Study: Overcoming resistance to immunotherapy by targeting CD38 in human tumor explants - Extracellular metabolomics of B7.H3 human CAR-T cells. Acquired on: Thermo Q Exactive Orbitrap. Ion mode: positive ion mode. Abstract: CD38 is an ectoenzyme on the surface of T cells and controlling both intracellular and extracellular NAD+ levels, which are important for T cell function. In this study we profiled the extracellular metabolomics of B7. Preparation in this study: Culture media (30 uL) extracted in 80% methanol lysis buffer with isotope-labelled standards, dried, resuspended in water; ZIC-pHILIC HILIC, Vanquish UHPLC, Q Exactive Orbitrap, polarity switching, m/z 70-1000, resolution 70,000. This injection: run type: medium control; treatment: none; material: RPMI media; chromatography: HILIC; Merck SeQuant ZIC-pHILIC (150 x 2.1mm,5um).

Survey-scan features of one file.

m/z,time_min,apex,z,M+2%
415.189,1.83,4.0e5,-,-
394.259,1.83,4.0e5,-,-
162.076,1.85,2.9e6,-,-
343.227,1.85,9.0e5,-,-
243.183,1.85,7.1e5,2,-
359.221,1.85,7.0e5,-,-
457.238,1.85,6.5e5,-,-
235.165,1.85,6.2e5,-,-
353.079,1.85,5.9e5,-,-
483.251,1.85,5.4e5,1,-
359.164,1.85,4.2e5,-,-
238.180,1.85,4.1e5,-,-
317.211,1.85,3.7e5,-,-
354.264,1.85,3.6e5,-,-
329.268,1.85,3.6e5,-,-
277.216,1.85,3.4e5,-,-
356.279,1.85,3.3e5,-,-
345.275,1.87,2.4e6,1,-
316.212,1.87,1.8e6,-,-
104.107,1.87,1.4e6,-,-
568.340,1.87,1.3e6,1,-
351.180,1.87,9.3e5,-,-
240.121,1.87,8.3e5,-,-
476.278,1.87,8.2e5,-,-
276.196,1.87,7.0e5,1,-
337.237,1.87,6.4e5,-,-
297.242,1.87,6.3e5,-,-
147.040,1.87,5.9e5,-,-
267.195,1.87,5.0e5,-,-
299.222,1.87,4.3e5,-,-
101.060,1.87,4.1e5,-,-
261.110,1.87,3.7e5,-,-
285.206,1.87,3.5e5,-,-
192.138,1.88,2.1e6,-,-
191.164,1.88,1.3e6,-,-
295.227,1.88,1.3e6,1,-
73.076,1.88,1.1e6,-,-
544.341,1.88,1.1e6,1,-
239.128,1.88,1.1e6,-,-
296.131,1.88,8.4e5,1,-
313.237,1.88,7.8e5,-,-
101.071,1.88,7.0e5,-,-
379.249,1.88,6.1e5,-,-
396.274,1.88,5.9e5,-,-
740.465,1.88,5.6e5,-,-
280.137,1.88,5.5e5,-,-
179.093,1.88,5.1e5,-,-
86.096,1.88,4.8e5,-,-
269.138,1.88,4.7e5,-,-
263.121,1.88,4.7e5,-,-
317.243,1.88,4.2e5,-,-
225.196,1.88,3.9e5,-,-
508.341,1.88,3.9e5,-,-
281.174,1.88,3.3e5,-,-
496.340,1.90,2.0e6,-,-
353.230,1.90,1.5e6,-,-
606.345,1.90,1.0e6,1,-
390.071,1.90,8.1e5,-,-
571.359,1.90,5.8e5,-,-
398.290,1.90,5.4e5,-,-
269.211,1.90,5.4e5,-,-
375.216,1.90,5.1e5,-,-
643.225,1.90,4.4e5,-,-
217.107,1.90,4.3e5,-,-
167.107,1.90,3.9e5,-,-
123.081,1.90,3.8e5,-,-
331.248,1.92,1.4e6,-,-
349.122,1.92,1.1e6,-,-
381.167,1.92,7.1e5,-,-
377.231,1.92,5.2e5,-,-
391.225,1.92,5.0e5,-,-
401.262,1.92,4.4e5,-,-
451.318,1.92,3.4e5,-,-
468.309,1.92,3.3e5,-,-
494.325,1.94,2.7e6,1,-
608.386,1.96,2.1e6,1,-
464.283,1.96,2.1e6,1,-
696.438,1.96,1.1e6,1,-
251.185,1.96,9.4e5,-,-
211.097,1.96,6.4e5,-,-
160.097,1.98,2.5e6,-,-
335.073,1.98,2.3e6,-,-
335.272,1.98,2.3e6,-,-
210.149,1.98,1.7e6,-,-
510.170,1.98,1.6e6,-,-
176.133,1.98,1.5e6,-,-
482.294,1.98,1.4e6,-,-
87.026,1.98,1.4e6,-,-
500.304,1.98,1.3e6,-,-
335.037,1.98,1.2e6,-,-
160.020,1.98,9.7e5,-,-
182.025,1.98,9.7e5,-,-
335.169,1.98,8.4e5,-,-
84.026,1.98,6.5e5,-,-
161.040,2.00,3.3e6,-,-
564.359,2.00,3.1e6,1,-
177.068,2.00,2.9e6,-,-
198.053,2.00,2.5e6,-,-
217.064,2.00,2.0e6,-,-
103.087,2.00,1.7e6,-,-
652.412,2.00,1.7e6,-,-
115.036,2.00,8.2e5,-,-
291.116,2.00,6.3e5,-,-
91.053,2.02,3.2e6,-,-
393.159,2.02,2.6e6,-,-
76.798,2.02,2.1e6,-,-
505.212,2.02,2.1e6,1,-
83.775,2.02,2.0e6,-,-
101.071,2.02,1.9e6,-,-
120.081,2.02,1.9e6,-,-
100.022,2.02,1.8e6,-,-
517.331,2.02,1.8e6,-,-
313.098,2.02,1.6e6,-,-
76.797,2.02,1.5e6,-,-
707.160,2.02,1.3e6,-,-
713.168,2.02,9.5e5,-,-
97.076,2.02,8.9e5,-,-
70.065,2.02,8.5e5,-,-
76.909,2.02,7.5e5,-,-
76.908,2.02,7.1e5,-,-
91.736,2.02,4.9e5,-,-
494.142,2.04,3.0e6,-,-
439.173,2.04,1.1e6,-,-
115.037,2.04,8.9e5,-,-
371.327,2.04,8.8e5,-,-
130.065,2.04,8.2e5,-,-
143.064,2.04,5.6e5,-,-
112.087,2.06,3.3e6,-,-
176.077,2.06,3.3e6,-,-
379.069,2.06,2.1e6,-,-
140.082,2.06,1.4e6,-,-
375.098,2.06,1.3e6,-,-
110.071,2.06,1.3e6,-,-
122.071,2.06,1.2e6,-,-
366.148,2.06,9.6e5,-,-
176.095,2.06,8.4e5,-,-
335.043,2.06,6.9e5,-,-
240.232,2.08,2.0e6,-,-
665.208,2.08,1.4e6,-,-
347.104,2.08,1.2e6,-,-
174.059,2.09,2.7e6,-,-
128.053,2.09,2.5e6,-,-
432.311,2.09,2.2e6,1,-
353.048,2.11,3.2e6,1,-
329.093,2.11,2.9e6,-,-
450.322,2.11,2.7e6,-,-
367.175,2.11,1.9e6,-,-
347.082,2.11,1.9e6,-,-
414.300,2.11,1.9e6,-,-
533.326,2.11,1.5e6,-,-
263.121,2.11,1.3e6,-,-
136.076,2.11,1.3e6,-,-
371.228,2.11,1.3e6,-,-
275.139,2.11,1.0e6,-,-
617.246,2.11,1.0e6,-,-
415.304,2.11,9.1e5,-,-
467.349,2.11,8.1e5,-,-
313.237,2.11,7.3e5,-,-
316.248,2.11,7.2e5,-,-
371.241,2.11,5.3e5,-,-
170.118,2.13,2.9e6,-,-
244.191,2.13,2.1e6,-,-
293.113,2.13,1.3e6,-,-
193.144,2.13,9.3e5,-,-
349.184,2.13,8.3e5,-,-
250.155,2.13,7.9e5,-,-
295.227,2.13,7.6e5,-,-
472.304,2.13,6.6e5,-,-
253.143,2.15,2.1e6,-,-
151.050,2.15,1.5e6,-,-
85.076,2.15,1.2e6,-,-
232.108,2.15,9.0e5,-,-
231.149,2.15,8.8e5,-,-
280.166,2.15,7.7e5,-,-
578.339,2.15,6.8e5,-,-
237.196,2.15,6.5e5,-,-
231.124,2.15,5.9e5,-,-
211.144,2.15,5.9e5,-,-
293.149,2.15,5.6e5,-,-
230.129,2.15,5.6e5,-,-
313.176,2.15,3.4e5,-,-
211.181,2.15,3.4e5,-,-
251.175,2.17,2.7e6,1,-
315.264,2.17,2.7e6,1,-
135.102,2.17,2.4e6,-,-
321.091,2.17,2.0e6,-,-
339.155,2.17,1.4e6,-,-
233.124,2.17,1.1e6,-,-
267.077,2.17,9.9e5,-,-
212.165,2.17,9.5e5,-,-
225.123,2.17,8.5e5,-,-
212.201,2.17,8.3e5,-,-
534.312,2.17,8.2e5,-,-
155.118,2.17,7.4e5,-,-
368.095,2.17,7.2e5,-,-
260.113,2.17,5.7e5,-,-
161.092,2.17,4.8e5,-,-
209.092,2.17,4.3e5,-,-
193.134,2.17,3.9e5,-,-
245.186,2.17,3.7e5,-,-
230.092,2.17,3.4e5,-,-
112.087,2.19,2.0e6,-,-
212.101,2.19,1.9e6,-,-
490.287,2.19,1.7e6,-,-
305.157,2.19,1.3e6,-,-
229.155,2.19,1.1e6,-,-
198.113,2.19,1.0e6,-,-
226.071,2.19,9.6e5,-,-
302.233,2.19,8.1e5,-,-
267.159,2.19,6.0e5,-,-
510.320,2.19,5.7e5,-,-
235.054,2.19,5.4e5,-,-
142.123,2.19,5.1e5,-,-
293.096,2.19,5.1e5,-,-
321.131,2.19,4.6e5,-,-
364.133,2.19,4.3e5,-,-
483.344,2.19,4.2e5,-,-
303.135,2.19,4.2e5,-,-
315.134,2.19,4.1e5,-,-
255.159,2.19,3.7e5,-,-
430.317,2.19,3.7e5,-,-
482.160,2.19,3.7e5,-,-
340.176,2.19,3.6e5,-,-
448.306,2.19,3.6e5,-,-
152.107,2.19,3.5e5,-,-
466.201,2.21,3.3e6,1,-
402.233,2.21,3.2e6,1,-
545.208,2.21,3.0e6,1,-
183.077,2.21,2.7e6,-,-
274.107,2.21,2.5e6,1,-
446.260,2.21,2.4e6,1,-
325.103,2.21,2.2e6,1,-
151.087,2.21,1.9e6,-,-
184.170,2.21,1.9e6,-,-
174.149,2.21,1.8e6,-,-
249.124,2.21,1.6e6,-,-
231.113,2.21,1.5e6,-,-
466.317,2.21,1.4e6,-,-
288.217,2.21,1.3e6,-,-
261.131,2.21,1.3e6,-,-
262.151,2.21,1.2e6,-,-
281.096,2.21,1.1e6,-,-
299.149,2.21,1.1e6,-,-
200.145,2.21,1.1e6,-,-
222.113,2.21,8.5e5,-,-
291.134,2.21,7.8e5,-,-
248.103,2.21,6.4e5,-,-
261.122,2.21,6.2e5,-,-
373.082,2.21,6.1e5,-,-
204.102,2.21,6.0e5,-,-
249.087,2.21,6.0e5,-,-
284.133,2.21,5.8e5,-,-
167.107,2.21,5.7e5,-,-
301.118,2.21,5.7e5,-,-
220.043,2.21,5.7e5,-,-
297.102,2.21,5.6e5,-,-
390.089,2.21,5.6e5,-,-
405.141,2.21,5.5e5,-,-
235.133,2.21,5.3e5,-,-
198.149,2.21,5.1e5,-,-
500.186,2.21,5.0e5,-,-
212.128,2.21,4.6e5,-,-
265.130,2.21,4.5e5,-,-
236.166,2.21,4.3e5,-,-
368.127,2.21,4.2e5,-,-
324.119,2.21,4.2e5,-,-
258.170,2.21,4.1e5,-,-
165.076,2.21,4.0e5,-,-
266.150,2.21,3.8e5,-,-
396.153,2.21,3.7e5,-,-
165.113,2.21,3.6e5,-,-
154.123,2.21,3.4e5,-,-
210.088,2.21,3.4e5,-,-
215.139,2.23,3.4e6,1,-
225.087,2.23,2.2e6,-,-
566.136,2.23,1.2e6,-,-
279.098,2.23,1.1e6,-,-
158.081,2.23,9.0e5,-,-
162.076,2.23,8.0e5,-,-
476.093,2.23,7.2e5,-,-
135.081,2.23,6.9e5,-,-
247.119,2.23,6.0e5,-,-
631.243,2.23,5.8e5,-,-
187.144,2.23,5.4e5,-,-
271.165,2.23,4.8e5,-,-
341.171,2.23,4.6e5,-,-
131.118,2.23,3.5e5,-,-
310.213,2.23,3.4e5,-,-
274.201,2.25,9.1e5,-,-
165.102,2.25,3.4e5,-,-
358.207,2.27,1.4e6,-,-
215.085,2.27,7.3e5,-,-
206.045,2.27,6.7e5,-,-
128.107,2.27,5.4e5,-,-
383.226,2.27,5.2e5,-,-
125.107,2.27,4.2e5,-,-
411.167,2.27,3.6e5,-,-
294.109,2.27,3.3e5,-,-
112.087,2.29,2.7e6,-,-
73.076,2.29,1.7e6,-,-
140.082,2.29,1.3e6,-,-
152.082,2.29,8.9e5,-,-
178.097,2.29,7.7e5,-,-
194.085,2.29,6.8e5,-,-
194.118,2.29,6.5e5,-,-
167.093,2.29,4.6e5,-,-
133.086,2.29,4.1e5,-,-
145.076,2.29,3.8e5,-,-
159.092,2.31,1.1e6,-,-
172.116,2.31,5.1e5,-,-
177.112,2.31,4.6e5,-,-
274.092,2.32,1.3e6,-,-
183.113,2.32,1.2e6,-,-
166.050,2.32,8.3e5,-,-
200.056,2.32,7.3e5,-,-
123.040,2.32,6.9e5,-,-
153.102,2.32,4.7e5,-,-
174.113,2.32,3.8e5,-,-
140.034,2.32,3.4e5,-,-
85.076,2.34,1.9e6,-,-
158.154,2.34,1.1e6,-,-
139.123,2.34,8.8e5,-,-
233.103,2.34,4.8e5,-,-
270.109,2.34,4.6e5,-,-
234.078,2.36,9.4e5,-,-
537.152,2.36,7.7e5,-,-
269.113,2.36,5.8e5,-,-
258.080,2.36,5.1e5,-,-
240.064,2.36,3.3e5,-,-
217.105,2.38,1.3e6,-,-
122.071,2.38,9.1e5,-,-
241.082,2.38,7.6e5,-,-
133.076,2.38,7.6e5,-,-
126.103,2.38,7.3e5,-,-
146.060,2.38,4.4e5,-,-
274.129,2.38,4.0e5,-,-
144.048,2.40,1.2e6,-,-
142.061,2.40,7.8e5,-,-
175.119,2.40,5.8e5,-,-
169.061,2.40,5.4e5,-,-
167.073,2.40,5.2e5,-,-
167.088,2.40,3.7e5,-,-
117.102,2.40,3.3e5,-,-
132.102,2.42,1.9e6,-,-
193.097,2.42,1.6e6,-,-
181.097,2.42,1.0e6,-,-
139.087,2.42,9.1e5,-,-
154.050,2.42,6.6e5,-,-
138.079,2.42,6.4e5,-,-
167.089,2.42,6.1e5,-,-
173.129,2.42,5.7e5,-,-
86.097,2.42,4.3e5,-,-
179.082,2.42,4.1e5,-,-
207.149,2.42,3.5e5,-,-
206.093,2.44,1.6e6,-,-
208.108,2.44,8.3e5,-,-
211.046,2.44,5.5e5,-,-
158.060,2.44,5.2e5,-,-
121.076,2.46,1.8e6,-,-
136.063,2.46,1.3e6,-,-
201.076,2.46,7.2e5,-,-
168.079,2.46,6.1e5,-,-
271.056,2.46,5.8e5,-,-
203.103,2.46,4.2e5,-,-
300.108,2.46,3.8e5,-,-
257.150,2.46,3.3e5,-,-
264.108,2.48,1.3e6,-,-
384.129,2.48,1.2e6,1,-
214.108,2.48,1.2e6,-,-
160.076,2.48,7.9e5,-,-
199.072,2.48,6.9e5,-,-
142.050,2.48,6.0e5,-,-
196.097,2.48,5.4e5,-,-
120.068,2.48,4.8e5,-,-
171.065,2.48,4.7e5,-,-
392.288,2.48,4.0e5,-,-
124.043,2.48,3.8e5,-,-
221.092,2.48,3.5e5,-,-
198.053,2.50,2.8e6,-,-
283.030,2.50,1.2e6,1,-
208.097,2.50,7.9e5,-,-
85.040,2.50,6.7e5,-,-
124.076,2.50,6.0e5,-,-
109.076,2.50,5.6e5,-,-
156.102,2.50,4.6e5,-,-
222.053,2.52,2.5e6,1,-
220.082,2.52,6.8e5,-,-
238.119,2.52,3.9e5,-,-
239.054,2.52,3.5e5,-,-
236.103,2.54,5.1e5,-,-
84.064,2.54,3.2e5,-,-
227.139,2.56,8.9e5,-,-
112.112,2.56,6.1e5,-,-
304.139,2.56,4.8e5,-,-
218.139,2.56,3.7e5,-,-
338.342,2.56,3.5e5,-,-
138.066,2.58,1.3e6,-,-
156.139,2.58,9.9e5,-,-
73.076,2.58,6.6e5,-,-
138.092,2.58,5.4e5,-,-
